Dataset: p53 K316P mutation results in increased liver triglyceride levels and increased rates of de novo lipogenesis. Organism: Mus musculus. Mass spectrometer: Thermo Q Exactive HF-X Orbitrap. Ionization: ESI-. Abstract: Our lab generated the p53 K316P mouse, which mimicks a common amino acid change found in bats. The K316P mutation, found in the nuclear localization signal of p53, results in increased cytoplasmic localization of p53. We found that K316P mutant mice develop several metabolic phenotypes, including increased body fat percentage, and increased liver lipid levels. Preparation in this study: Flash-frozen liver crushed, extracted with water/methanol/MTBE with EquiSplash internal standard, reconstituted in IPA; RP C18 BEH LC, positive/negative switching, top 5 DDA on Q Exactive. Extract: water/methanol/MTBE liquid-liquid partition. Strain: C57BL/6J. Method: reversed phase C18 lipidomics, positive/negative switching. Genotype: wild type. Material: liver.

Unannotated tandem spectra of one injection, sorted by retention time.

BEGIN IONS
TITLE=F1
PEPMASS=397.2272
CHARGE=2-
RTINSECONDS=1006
397.2261 100
214.9254 66
96.9589 43
60.9626 12
339.1992 9
112.9495 8
302.2378 8
69.0811 8
373.8412 7
99.4542 7
50.5703 7
79.2240 7
52.8876 6
84.4869 6
END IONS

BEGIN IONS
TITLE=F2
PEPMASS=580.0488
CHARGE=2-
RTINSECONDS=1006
580.0499 100
214.9247 43
60.9592 11
302.1882 10
214.8994 10
367.0353 7
305.5847 6
120.1796 6
442.3626 6
50.4804 6
65.6179 6
END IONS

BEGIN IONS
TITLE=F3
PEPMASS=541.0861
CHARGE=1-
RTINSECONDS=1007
497.0964 100
213.0140 75
302.2329 12
195.0233 10
61.0098 9
257.0055 7
144.9640 4
403.8439 4
177.8387 3
END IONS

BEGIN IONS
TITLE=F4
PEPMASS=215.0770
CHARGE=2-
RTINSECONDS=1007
194.9865 100
166.9916 62
128.9944 33
195.0054 32
61.0142 25
182.8595 24
116.9945 20
121.8165 18
55.8774 15
78.4769 15
95.9166 15
116.0400 15
END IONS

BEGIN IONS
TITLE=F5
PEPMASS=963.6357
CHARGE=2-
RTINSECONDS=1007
227.2016 100
210.0169 67
218.9427 43
218.9217 37
849.0132 33
778.4342 27
1602.5468 27
548.0748 25
683.6705 24
894.6650 24
830.0434 23
302.8824 23
490.2191 22
359.8889 22
END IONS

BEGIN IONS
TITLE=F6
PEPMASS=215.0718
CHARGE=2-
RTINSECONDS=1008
166.9919 100
194.9867 99
218.9140 53
195.0054 38
60.6543 33
125.8728 31
128.9952 26
182.8589 25
62.3502 24
116.9937 23
171.7318 23
61.9049 21
209.3540 19
END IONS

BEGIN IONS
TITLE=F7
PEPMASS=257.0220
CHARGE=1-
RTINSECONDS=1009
213.0146 100
257.0259 70
216.9904 34
217.9344 33
236.9968 16
228.9902 15
221.8429 12
190.0298 12
92.9949 12
191.9880 10
206.7699 9
192.9911 9
END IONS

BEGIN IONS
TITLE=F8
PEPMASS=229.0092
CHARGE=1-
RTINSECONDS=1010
229.0092 100
END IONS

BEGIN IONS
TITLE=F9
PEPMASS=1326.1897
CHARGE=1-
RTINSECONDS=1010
715.9940 100
225.0922 98
195.0974 94
433.3297 91
219.9264 90
373.3551 87
END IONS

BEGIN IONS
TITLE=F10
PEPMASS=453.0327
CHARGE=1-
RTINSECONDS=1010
453.0353 100
213.0142 45
216.8879 33
143.0104 19
112.9848 12
410.7864 10
199.8474 8
57.9247 8
END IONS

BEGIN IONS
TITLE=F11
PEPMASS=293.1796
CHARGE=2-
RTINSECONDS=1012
293.1794 100
96.9590 56
193.1597 3
242.9851 1
252.9895 1
END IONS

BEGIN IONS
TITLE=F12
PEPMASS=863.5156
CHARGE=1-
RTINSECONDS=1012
213.0139 100
302.1931 97
61.0084 70
702.9986 46
149.1583 43
145.1366 41
380.4165 41
261.7515 41
135.1352 40
END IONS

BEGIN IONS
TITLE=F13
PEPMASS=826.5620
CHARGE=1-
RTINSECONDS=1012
217.2406 100
60.7201 48
717.9053 30
657.8766 29
145.7549 27
167.4252 26
75.8336 25
83.3803 25
END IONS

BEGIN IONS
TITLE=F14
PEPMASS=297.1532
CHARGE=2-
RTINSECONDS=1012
297.1530 100
183.0121 10
256.9841 6
276.9909 6
61.0067 4
228.9891 3
265.7232 2
144.5030 2
248.9952 2
204.1195 2
97.2898 2
108.9762 2
END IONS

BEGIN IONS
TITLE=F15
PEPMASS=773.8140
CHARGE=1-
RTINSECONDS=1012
61.0027 100
61.0060 61
410.6293 56
88.3853 49
297.6372 49
136.8570 46
136.2915 45
88.3913 44
END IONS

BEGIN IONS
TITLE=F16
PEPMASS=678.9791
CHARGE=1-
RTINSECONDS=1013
166.9918 100
314.9865 18
678.9767 10
61.0144 7
58.8955 4
667.3337 4
109.1413 3
315.1652 3
END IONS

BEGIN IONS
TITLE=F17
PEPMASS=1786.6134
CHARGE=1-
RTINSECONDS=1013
541.4631 100
497.4694 75
559.4705 41
713.2058 41
539.4440 31
512.8953 30
158.8346 30
836.8107 24
409.8073 23
227.2033 23
END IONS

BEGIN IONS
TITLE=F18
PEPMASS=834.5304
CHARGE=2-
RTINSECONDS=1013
302.2316 100
61.0081 59
152.9950 53
396.8220 48
283.2641 48
758.4654 46
164.3976 42
227.6091 42
110.4992 41
84.4878 38
106.2848 37
END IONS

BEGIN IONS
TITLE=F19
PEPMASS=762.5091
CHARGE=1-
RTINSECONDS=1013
61.0022 100
61.0052 57
181.9544 51
352.1758 51
451.9455 49
255.2314 46
102.1409 41
END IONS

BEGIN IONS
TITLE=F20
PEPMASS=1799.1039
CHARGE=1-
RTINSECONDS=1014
1799.1199 100
216.4813 56
158.9244 29
175.2521 15
837.7203 13
224.2356 13
284.4046 13
142.5250 12
206.6227 11
END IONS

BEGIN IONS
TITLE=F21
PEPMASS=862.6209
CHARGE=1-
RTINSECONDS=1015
217.1468 100
217.1704 71
213.0146 68
693.3260 53
740.8836 50
75.0574 40
399.4506 38
96.0681 38
68.9135 38
122.1579 37
END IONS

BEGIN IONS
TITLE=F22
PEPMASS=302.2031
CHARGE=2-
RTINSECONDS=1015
61.0119 100
256.0235 61
300.6971 50
92.2545 48
144.6164 45
178.8557 43
100.9641 42
53.6280 42
97.7460 42
92.1487 40
END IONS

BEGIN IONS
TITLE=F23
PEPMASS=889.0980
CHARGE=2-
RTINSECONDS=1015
227.2011 100
193.0438 24
323.0993 23
END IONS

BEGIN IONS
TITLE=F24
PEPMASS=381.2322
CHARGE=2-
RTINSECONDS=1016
381.2328 100
216.1804 65
340.9846 42
96.9590 31
60.7838 23
360.9872 15
373.6810 14
64.4381 13
150.1634 13
73.4779 12
83.1325 12
68.9318 11
198.1837 11
111.8717 10
END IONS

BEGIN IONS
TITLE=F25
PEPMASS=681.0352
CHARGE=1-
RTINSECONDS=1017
61.0034 100
681.0347 68
302.1905 59
146.9118 47
378.0162 45
64.0844 44
214.9654 43
58.0599 40
END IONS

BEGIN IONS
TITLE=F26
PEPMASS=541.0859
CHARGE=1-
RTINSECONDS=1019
497.0962 100
213.0140 71
302.2372 13
195.0228 7
61.0100 7
144.9644 5
289.8549 5
90.9258 4
431.0721 4
193.0087 4
END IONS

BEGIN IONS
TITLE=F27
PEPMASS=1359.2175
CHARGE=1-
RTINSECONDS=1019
217.2071 100
536.8670 28
440.1335 28
110.9963 22
END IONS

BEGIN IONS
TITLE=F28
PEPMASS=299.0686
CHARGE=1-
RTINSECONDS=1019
257.0215 100
299.0687 58
278.9859 56
216.0352 30
253.2540 9
213.0145 9
232.9841 8
204.9889 7
211.0657 6
237.2201 5
107.9860 5
END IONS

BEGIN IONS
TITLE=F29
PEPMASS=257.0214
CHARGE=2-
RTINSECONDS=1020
213.0140 100
214.9135 40
214.9395 36
216.9897 34
236.9973 20
60.9605 19
231.0265 14
228.9909 12
135.7256 10
81.5463 10
67.0247 9
85.6539 9
86.9867 8
104.3891 8
END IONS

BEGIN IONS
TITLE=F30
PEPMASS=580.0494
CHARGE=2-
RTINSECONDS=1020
580.0472 100
61.0072 14
367.0339 9
146.7506 7
305.3453 6
173.0628 6
100.9630 6
248.4025 6
170.0233 6
184.7841 6
105.0611 5
55.0326 5
54.8997 5
55.1631 5
END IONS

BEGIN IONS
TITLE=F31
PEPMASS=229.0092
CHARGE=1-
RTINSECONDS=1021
229.0091 100
END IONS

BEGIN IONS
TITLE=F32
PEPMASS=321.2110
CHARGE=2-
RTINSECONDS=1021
321.2103 100
96.9590 47
215.5663 10
300.9906 8
215.5917 5
254.9849 4
60.8437 4
86.9142 3
61.4593 3
56.0906 2
81.1524 2
96.6194 2
97.5210 2
END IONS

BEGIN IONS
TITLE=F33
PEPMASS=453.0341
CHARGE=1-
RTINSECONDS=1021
453.0349 100
213.0143 48
143.0108 21
112.9845 12
360.8444 10
92.9951 10
302.2335 10
229.2651 10
347.3734 9
END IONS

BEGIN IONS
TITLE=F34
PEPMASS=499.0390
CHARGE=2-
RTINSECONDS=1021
453.0345 100
218.8417 32
213.0137 26
125.0963 18
226.9369 17
440.4359 16
81.0464 15
74.1988 15
56.9152 15
84.5801 15
54.0412 14
129.3927 14
67.8664 13
END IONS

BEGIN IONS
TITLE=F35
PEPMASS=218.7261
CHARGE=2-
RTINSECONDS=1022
198.9814 100
170.9869 59
178.9916 55
198.9998 38
210.6293 22
60.6562 21
132.9893 20
91.0917 19
179.0085 19
154.9928 19
164.3735 16
50.1471 14
END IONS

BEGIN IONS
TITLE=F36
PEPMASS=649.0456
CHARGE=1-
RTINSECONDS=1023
649.0458 100
61.0145 30
435.0261 30
89.6513 14
92.3738 13
102.4427 13
227.3432 12
79.6088 12
END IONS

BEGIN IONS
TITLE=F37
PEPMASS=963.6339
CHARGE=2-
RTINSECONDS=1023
227.2006 100
210.0166 91
1224.1268 36
1475.0687 33
1099.3179 32
515.8433 30
732.9210 29
513.4755 27
END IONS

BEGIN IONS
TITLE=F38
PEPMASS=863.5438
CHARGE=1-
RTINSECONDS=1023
213.0154 100
61.0055 52
61.0086 52
310.2286 51
242.7824 45
475.1586 41
187.0573 38
END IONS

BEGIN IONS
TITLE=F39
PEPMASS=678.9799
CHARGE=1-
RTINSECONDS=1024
166.9921 100
314.9871 24
678.9785 11
302.2383 11
61.0165 6
216.0706 4
329.7984 4
515.7984 4
196.1889 3
END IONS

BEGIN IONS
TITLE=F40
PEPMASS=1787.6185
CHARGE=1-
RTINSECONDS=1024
541.4611 100
497.4737 57
542.4673 37
559.4771 30
494.5370 20
138.1031 17
176.0367 16
134.1875 16
147.9213 15
END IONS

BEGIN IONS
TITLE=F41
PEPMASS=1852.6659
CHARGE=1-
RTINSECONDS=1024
217.2369 100
969.0984 29
1461.0602 28
225.4520 27
217.2145 25
END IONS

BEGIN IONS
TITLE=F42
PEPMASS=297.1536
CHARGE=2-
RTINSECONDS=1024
297.1532 100
183.0116 7
256.9843 6
276.9904 6
217.2172 6
60.7180 3
248.9973 3
256.0247 3
150.1385 2
228.9880 2
183.1386 2
144.9642 2
255.5526 2
63.6764 2
END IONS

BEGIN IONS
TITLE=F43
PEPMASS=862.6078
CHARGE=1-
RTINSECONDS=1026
213.0130 100
129.9114 43
END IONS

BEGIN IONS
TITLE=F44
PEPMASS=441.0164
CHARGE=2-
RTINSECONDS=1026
441.0168 100
96.9587 18
218.8332 17
456.4390 8
342.5172 8
66.4602 8
54.7694 7
104.0363 7
66.2609 7
177.6811 6
394.1381 6
89.2726 6
83.9170 6
END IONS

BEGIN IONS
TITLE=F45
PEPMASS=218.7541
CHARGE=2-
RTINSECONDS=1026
198.9808 100
170.9864 62
198.9988 59
178.9922 42
61.0052 41
154.9917 33
61.0086 25
132.9899 25
77.6758 19
129.0139 19
168.7776 18
51.0585 16
END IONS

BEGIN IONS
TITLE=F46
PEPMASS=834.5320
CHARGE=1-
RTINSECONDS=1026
61.0033 100
283.2634 63
80.1144 52
438.1422 47
117.1567 47
293.0757 43
388.7661 40
END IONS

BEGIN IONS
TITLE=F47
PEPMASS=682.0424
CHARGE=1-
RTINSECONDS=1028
453.0349 100
682.0483 51
61.0039 48
61.0071 32
97.9460 27
69.9994 25
END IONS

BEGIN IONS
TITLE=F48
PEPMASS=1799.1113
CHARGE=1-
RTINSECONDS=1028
216.6745 100
1799.1024 62
158.9248 49
1711.4893 36
151.8382 35
241.1546 30
640.3166 25
180.7669 23
145.2272 23
END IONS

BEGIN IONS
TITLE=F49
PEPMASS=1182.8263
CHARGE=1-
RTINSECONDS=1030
215.0871 100
215.0619 28
256.2052 23
160.8355 19
704.2966 19
302.2327 18
123.8822 17
END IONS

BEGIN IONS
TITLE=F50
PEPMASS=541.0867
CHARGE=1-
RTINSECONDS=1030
497.0955 100
213.0139 81
195.0240 13
61.0121 10
257.0048 6
475.3932 5
278.8693 5
66.8957 4
435.4407 4
125.9980 4
END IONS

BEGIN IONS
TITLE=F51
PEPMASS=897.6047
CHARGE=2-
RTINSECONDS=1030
227.2017 100
302.2423 58
679.4024 56
1123.1351 54
935.5386 47
289.7902 41
156.8443 39
128.8837 38
END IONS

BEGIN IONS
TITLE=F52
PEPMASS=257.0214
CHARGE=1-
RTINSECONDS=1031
213.0143 100
216.0232 39
216.9893 37
216.0484 15
74.0422 11
123.1624 11
62.9354 9
53.9673 8
END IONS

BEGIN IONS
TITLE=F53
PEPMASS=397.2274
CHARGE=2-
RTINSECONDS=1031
397.2263 100
96.9589 45
302.1878 18
61.0081 13
61.0053 10
102.8372 9
68.8839 9
112.2345 9
64.4895 9
74.5233 9
END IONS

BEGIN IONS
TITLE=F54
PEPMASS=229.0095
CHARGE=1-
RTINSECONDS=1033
229.0091 100
END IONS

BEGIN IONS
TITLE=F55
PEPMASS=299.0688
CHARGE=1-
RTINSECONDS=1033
257.0212 100
278.9841 52
299.0680 48
216.8916 19
213.0143 14
238.9928 10
253.2527 9
232.9838 9
250.9922 7
116.9948 6
259.0009 6
END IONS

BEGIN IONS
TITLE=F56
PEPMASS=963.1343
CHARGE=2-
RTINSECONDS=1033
214.9384 100
214.9119 74
227.2021 49
210.0171 41
302.2358 32
294.4759 23
895.9427 22
381.7611 22
140.2261 21
269.7943 20
186.3559 19
152.2057 19
END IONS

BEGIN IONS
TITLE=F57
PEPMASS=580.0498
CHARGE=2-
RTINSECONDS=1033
580.0488 100
214.9275 33
214.9014 16
367.0333 13
60.9610 9
60.9579 8
50.0801 7
559.6290 6
323.3775 6
533.5234 6
470.5166 6
82.4839 6
445.1478 6
62.0274 6
END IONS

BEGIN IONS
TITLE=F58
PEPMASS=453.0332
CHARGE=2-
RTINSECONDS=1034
453.0351 100
213.0130 38
215.5697 26
112.9846 16
143.0106 15
61.0069 13
215.5392 12
69.3357 9
88.7055 9
190.1640 8
57.8903 8
58.5769 8
177.4571 8
355.0041 8
END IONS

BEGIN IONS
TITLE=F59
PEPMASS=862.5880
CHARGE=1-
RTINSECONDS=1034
61.0029 100
302.1861 78
188.0976 44
213.0117 44
240.1262 43
142.0949 41
243.7635 40
285.0500 37
103.0236 37
END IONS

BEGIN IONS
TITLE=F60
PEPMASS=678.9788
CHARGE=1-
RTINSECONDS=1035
166.9918 100
314.9866 17
302.2379 12
678.9794 12
61.0150 6
146.9704 4
633.7493 4
329.8255 3
338.3820 3
296.1336 3
120.1501 3
66.9066 3
104.0301 3
51.9857 3
END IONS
